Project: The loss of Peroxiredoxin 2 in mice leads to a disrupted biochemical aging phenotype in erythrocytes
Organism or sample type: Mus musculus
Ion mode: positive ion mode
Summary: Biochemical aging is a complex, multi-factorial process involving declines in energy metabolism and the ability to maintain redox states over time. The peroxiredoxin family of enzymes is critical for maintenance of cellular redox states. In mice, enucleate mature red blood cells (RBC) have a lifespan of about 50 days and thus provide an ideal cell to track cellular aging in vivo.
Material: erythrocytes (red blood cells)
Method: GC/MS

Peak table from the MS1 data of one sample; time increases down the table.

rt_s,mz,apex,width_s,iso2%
197,153.1,1.6e5,1,-
197,83.1,9.3e4,2,-
197,70.8,8.7e4,2,-
197,95.1,1.8e5,1,-
197,92.8,1.8e5,2,-
197,61.1,1.1e5,1,-
197,115.1,1.3e5,2,-
197,68.2,1.0e5,2,-
197,54.1,8.9e4,2,-
197,128.3,7.9e4,1,-
198,116.1,1.2e5,1,-
198,113.8,7.8e4,1,-
198,208.1,2.8e5,3,-
198,209.2,1.4e5,3,-
198,87.4,1.0e5,1,-
198,101.1,7.8e4,2,-
198,283.0,6.9e4,1,-
198,196.1,2.9e5,1,-
198,133.1,2.3e5,1,18
199,187.7,2.3e5,1,-
199,88.2,2.0e5,2,-
199,202.9,8.8e4,2,-
199,139.0,6.8e4,2,-
199,280.7,9.9e4,1,-
201,104.1,1.0e5,2,-
201,99.2,1.3e5,2,-
202,206.6,1.5e5,3,-
202,202.3,1.1e5,2,-
202,190.0,1.4e5,1,-
202,201.4,8.6e4,2,-
202,133.1,2.5e5,1,-
202,189.1,2.4e5,2,-
202,132.1,1.2e5,1,-
202,150.1,1.2e5,2,-
202,67.0,1.1e5,1,-
202,113.0,1.1e5,2,-
202,186.8,1.0e5,2,-
202,145.1,2.3e5,1,-
202,52.1,2.1e5,1,-
202,129.9,9.6e4,2,-
203,119.4,1.6e5,2,-
203,200.2,1.2e5,1,-
203,78.1,9.2e4,4,-
203,280.5,8.8e4,2,-
203,96.2,8.0e4,7,-
203,118.4,7.0e4,1,-
203,84.1,1.5e5,3,-
203,50.3,7.0e4,2,-
204,85.0,1.4e5,3,-
204,50.9,8.6e4,3,-
204,132.7,9.6e4,2,-
204,141.2,8.5e4,2,-
204,194.1,6.9e4,4,-
204,53.2,1.5e5,2,-
204,237.1,1.3e5,2,-
204,89.0,9.4e4,2,-
204,128.3,9.2e4,2,-
204,113.1,8.6e4,1,-
204,155.8,7.4e4,1,-
205,114.6,2.8e5,2,-
205,99.2,1.7e5,2,-
205,157.0,1.4e5,2,-
205,88.0,1.1e5,2,-
205,155.1,1.1e5,1,-
205,98.0,9.2e4,3,-
205,89.2,8.8e4,1,-
205,65.6,7.4e4,1,-
205,283.1,7.0e4,3,-
205,242.3,7.0e4,1,-
205,241.0,1.1e5,1,-
206,267.2,1.2e5,1,-
206,129.2,3.2e5,2,-
206,206.5,2.0e5,2,-
206,146.5,1.8e5,3,-
207,128.6,2.0e5,1,-
207,127.8,1.2e5,1,-
207,87.1,1.1e5,1,-
207,119.6,1.4e5,3,-
207,157.5,1.3e5,1,-
208,241.3,7.7e4,1,-
209,280.5,7.3e4,1,-
209,221.2,7.0e4,2,-
209,187.6,2.4e5,1,-
209,97.6,1.1e5,2,-
210,190.3,2.9e5,1,-
210,118.2,2.8e5,1,-
210,98.1,2.2e5,2,-
210,119.2,2.1e5,2,-
210,132.1,2.1e5,1,-
210,170.1,1.9e5,2,-
210,191.2,1.8e5,3,-
210,103.0,1.8e5,1,-
210,186.9,1.3e5,2,-
210,128.4,1.0e5,1,-
210,83.2,8.0e4,2,-
210,80.8,8.0e4,3,-
210,68.3,6.9e4,2,-
210,54.5,6.8e4,1,-
210,129.3,3.4e5,1,-
210,133.1,1.3e5,3,-
210,66.0,1.2e5,2,-
210,89.2,8.3e4,1,-
210,169.0,7.9e4,2,-
210,205.2,7.5e4,2,-
210,97.0,7.4e4,1,-
210,237.2,2.4e5,2,-
210,206.0,7.4e4,2,-
210,96.2,7.6e4,3,-
211,52.1,1.5e5,1,-
211,209.1,1.3e5,2,-
211,236.8,1.2e5,2,-
211,111.1,9.2e4,2,-
211,68.1,2.8e5,1,-
211,51.2,8.1e4,5,-
211,157.7,1.2e5,1,-
212,120.3,7.6e4,1,-
212,178.2,2.2e5,1,-
212,150.0,7.8e4,1,-
212,155.2,1.9e5,2,-
212,63.2,9.9e4,3,-
212,257.1,7.5e4,1,-
213,64.1,2.8e5,1,-
213,78.1,2.8e5,1,-
213,186.1,1.2e5,1,-
213,62.8,1.0e5,1,-
213,168.9,1.0e5,1,-
213,169.6,9.0e4,3,-
213,99.1,3.4e5,2,-
213,113.6,3.4e5,2,-
213,282.1,1.1e5,3,-
213,126.1,1.0e5,2,-
213,50.4,8.9e4,2,-
213,68.1,3.2e5,2,-
213,54.1,3.0e5,2,-
213,53.1,2.3e5,1,-
213,140.2,1.9e5,2,-
213,127.3,1.8e5,2,-
213,154.6,1.5e5,2,-
213,190.9,1.5e5,2,-
213,83.2,1.4e5,2,-
213,79.0,9.9e4,2,-
213,67.1,8.9e4,2,-
213,153.5,7.2e4,2,-
213,95.9,7.2e4,2,-
213,138.6,7.1e4,2,-
214,140.6,3.0e5,2,-
214,139.6,1.5e5,2,-
214,112.2,1.5e5,1,-
214,88.1,1.1e5,2,-
214,82.2,1.0e5,2,-
215,187.5,1.1e5,2,-
215,88.1,1.2e5,1,-
215,208.8,9.9e4,2,-
216,60.1,1.1e5,1,-
216,206.0,7.8e4,4,-
216,132.7,7.9e4,3,-
216,206.5,1.9e5,2,-
216,119.0,9.3e4,1,-
217,52.1,8.3e4,1,-
217,146.0,9.3e4,3,-
218,120.1,2.2e5,3,-
218,105.1,2.6e5,2,-
218,190.6,1.1e5,2,-
218,129.2,1.8e5,1,-
218,82.0,1.1e5,1,-
218,66.0,8.4e4,4,-
218,66.8,7.6e4,2,-
218,146.4,1.6e5,2,-
218,67.2,8.9e4,1,-
218,157.2,7.1e4,1,-
219,70.0,2.6e5,2,-
220,56.1,2.7e5,2,-
220,57.1,1.8e5,2,-
220,54.3,9.3e4,3,-
220,146.1,1.1e5,3,-
220,69.2,1.4e5,2,-
220,102.0,1.3e5,3,-
220,119.7,1.0e5,3,-
220,156.8,7.6e4,1,-
220,129.1,2.4e5,2,-
220,100.1,2.1e5,2,-
220,157.4,1.7e5,2,-
220,173.1,1.4e5,1,-
220,156.2,8.9e4,1,-
220,114.2,6.8e4,2,-
221,248.5,3.2e5,1,-
221,68.5,1.1e5,2,-
222,285.1,2.5e5,1,-
222,277.3,2.3e5,1,-
222,105.0,1.8e5,1,-
222,263.4,1.3e5,1,-
222,124.5,1.3e5,1,-
222,117.0,1.2e5,2,-
222,235.1,9.7e4,2,-
222,149.1,9.4e4,3,-
222,236.2,8.8e4,1,-
222,253.2,8.4e4,1,-
222,261.4,7.0e4,2,-
222,206.2,3.3e5,2,-
222,125.1,3.2e5,1,-
222,177.0,2.9e5,1,-
222,278.1,2.8e5,1,-
222,205.4,2.4e5,2,-
222,252.1,2.4e5,1,-
222,189.1,2.2e5,1,-
222,179.0,2.1e5,1,-
222,190.2,2.0e5,1,-
222,103.0,2.0e5,2,-
222,119.1,1.8e5,1,-
222,165.1,1.7e5,1,-
222,95.9,1.5e5,1,-
222,125.8,1.4e5,1,-
222,262.6,1.3e5,1,-
222,178.0,1.3e5,1,-
222,264.1,1.3e5,2,-
222,163.0,1.2e5,1,-
222,111.2,1.1e5,1,-
222,118.1,1.1e5,1,-
222,115.1,1.1e5,2,-
222,176.1,1.0e5,1,-
222,237.0,7.2e4,1,-
222,112.7,7.0e4,1,-
222,56.1,3.4e5,1,-
222,84.1,2.4e5,2,-
222,57.1,2.2e5,1,-
222,276.8,1.0e5,1,-
222,78.2,9.3e4,2,-
222,204.2,9.2e4,1,-
222,203.3,9.2e4,1,-
222,89.0,6.8e4,1,-
223,219.2,1.1e5,2,-
223,132.2,7.7e4,2,-
223,263.2,3.2e5,1,-
223,175.1,2.7e5,1,-
223,262.2,1.4e5,2,-
223,146.5,2.2e5,4,-
225,100.2,1.8e5,2,-
225,148.1,1.4e5,7,-
226,68.2,6.9e4,3,-
226,103.1,1.0e5,1,-
227,120.0,1.7e5,3,-
227,105.2,1.2e5,2,-
227,141.1,9.0e4,5,-
227,125.5,7.7e4,2,-
227,190.9,1.2e5,2,-
228,71.7,1.3e5,2,-
228,52.1,8.2e4,2,-
228,187.8,1.1e5,1,-
228,283.1,9.6e4,2,-
229,68.4,9.0e4,3,-
229,249.2,6.9e4,2,-
230,116.2,1.4e5,1,-
230,158.1,8.0e4,1,-
230,146.5,1.6e5,4,-
230,96.0,8.3e4,1,-
231,117.1,8.1e4,3,-
231,119.8,9.8e4,2,-
231,190.3,7.0e4,3,-
232,142.1,1.1e5,2,-
233,55.2,3.0e5,2,-
233,99.1,9.7e4,2,-
233,196.4,9.3e4,1,-
233,182.1,3.1e5,1,-
233,54.1,2.9e5,2,-
233,97.1,2.7e5,1,-
233,113.1,2.4e5,1,-
233,168.3,1.7e5,2,-
233,106.1,1.4e5,1,-
233,98.1,9.7e4,1,-
233,50.3,9.5e4,2,-
233,141.1,8.9e4,2,-
233,83.0,7.0e4,1,-
233,67.2,6.8e4,3,-
234,125.3,3.5e5,2,-
234,68.1,2.4e5,2,-
234,197.2,1.5e5,2,-
234,154.1,1.3e5,2,-
234,51.1,1.3e5,2,-
234,96.0,9.5e4,3,-
234,53.1,8.0e4,3,-
234,124.5,8.0e4,2,-
234,120.1,2.8e5,3,-
234,191.1,1.7e5,2,-
234,279.6,6.8e4,2,-
234,282.1,2.1e5,1,-
234,119.3,1.4e5,2,-
234,283.2,9.5e4,2,-
235,205.6,8.1e4,4,-
235,206.4,1.1e5,4,-
235,68.5,9.1e4,2,-
235,190.2,8.1e4,3,-
236,96.4,7.0e4,3,-
236,221.1,7.3e4,2,-
236,248.2,9.4e4,1,-
237,76.6,7.3e4,2,-
237,130.0,7.0e4,2,-
237,156.5,1.1e5,2,-
238,76.1,2.2e5,1,-
238,172.2,9.0e4,1,-
238,143.2,7.9e4,3,-
238,189.2,9.3e4,1,-
239,145.6,7.5e4,4,-
240,221.1,1.0e5,2,-
240,146.3,1.2e5,3,-
240,119.8,1.1e5,3,-
240,251.1,1.4e5,1,-
241,206.2,1.1e5,2,-
242,84.1,9.5e4,2,-
242,66.1,8.3e4,3,-
242,55.1,1.7e5,2,-
242,57.2,1.4e5,1,-
242,85.1,1.3e5,2,-
242,113.3,1.1e5,1,-
242,281.9,1.0e5,1,-
242,112.2,9.6e4,2,-
242,70.1,2.7e5,2,-
242,125.3,2.6e5,1,-
242,98.2,2.4e5,1,-
242,54.1,1.7e5,1,-
242,124.2,1.3e5,1,-
242,141.2,1.1e5,1,-
242,68.1,1.1e5,2,-
242,52.1,8.6e4,1,-
242,53.1,7.9e4,1,-
242,140.2,7.3e4,1,-
242,96.1,1.1e5,2,-
244,248.1,3.0e5,1,-
244,187.5,8.3e4,1,-
245,265.3,3.5e5,1,-
245,189.2,2.7e5,1,-
245,144.6,2.2e5,2,-
245,120.0,1.6e5,4,-
245,171.9,1.5e5,1,-
245,114.0,1.0e5,1,-
245,143.0,8.9e4,2,-
245,89.1,8.2e4,1,-
245,246.2,8.1e4,1,-
245,331.1,8.0e4,1,-
245,222.1,3.4e5,1,-
245,316.0,3.0e5,1,22
245,86.1,2.9e5,1,-
245,178.1,2.6e5,1,-
245,205.1,2.6e5,1,-
245,70.0,2.5e5,1,-
245,134.1,2.5e5,1,-
245,223.1,2.4e5,1,-
245,116.1,2.4e5,1,-
245,103.0,2.0e5,1,-
245,196.2,2.0e5,1,15
245,119.1,1.9e5,1,-
245,57.1,1.8e5,1,-
245,144.0,1.8e5,1,-
245,172.7,1.8e5,1,-
245,160.2,1.8e5,1,-
245,137.1,1.8e5,1,-
245,159.0,1.7e5,1,-
245,121.0,1.6e5,1,-
245,87.1,1.5e5,1,-
245,66.0,1.4e5,1,-
245,209.1,1.4e5,3,-
245,260.1,1.4e5,1,-
245,105.0,1.2e5,2,-
245,250.2,1.2e5,1,-
245,129.2,1.2e5,1,-
245,98.7,1.2e5,1,-
245,155.0,1.1e5,1,-
245,85.1,1.1e5,1,-
245,55.0,1.1e5,1,-
245,63.1,1.1e5,1,-
245,122.1,1.1e5,1,-
245,113.1,9.6e4,1,-
245,88.1,9.3e4,2,-
245,258.8,8.5e4,1,-
245,104.1,8.3e4,2,-
245,179.2,8.2e4,1,-
245,259.3,7.9e4,1,-
245,68.2,7.7e4,1,-
245,139.1,7.2e4,1,-
245,171.1,7.0e4,1,-
245,123.1,6.9e4,1,-
245,118.1,1.5e5,2,-
245,220.2,1.4e5,2,-
245,172.2,1.2e5,2,-
245,103.9,7.5e4,1,-
247,190.5,1.2e5,1,-
247,83.7,9.0e4,2,-
247,68.2,8.9e4,2,-
247,130.8,9.8e4,1,-
247,195.1,7.4e4,1,-
247,102.0,7.2e4,1,-
248,210.2,8.9e4,1,-
248,115.0,7.9e4,1,-
248,71.5,7.6e4,1,-
249,187.8,9.0e4,2,-
249,193.1,8.7e4,7,-
249,295.1,2.0e5,1,-
249,206.1,7.0e4,3,-
250,191.1,1.5e5,3,-
250,189.1,8.9e4,2,-
251,78.1,8.6e4,1,-
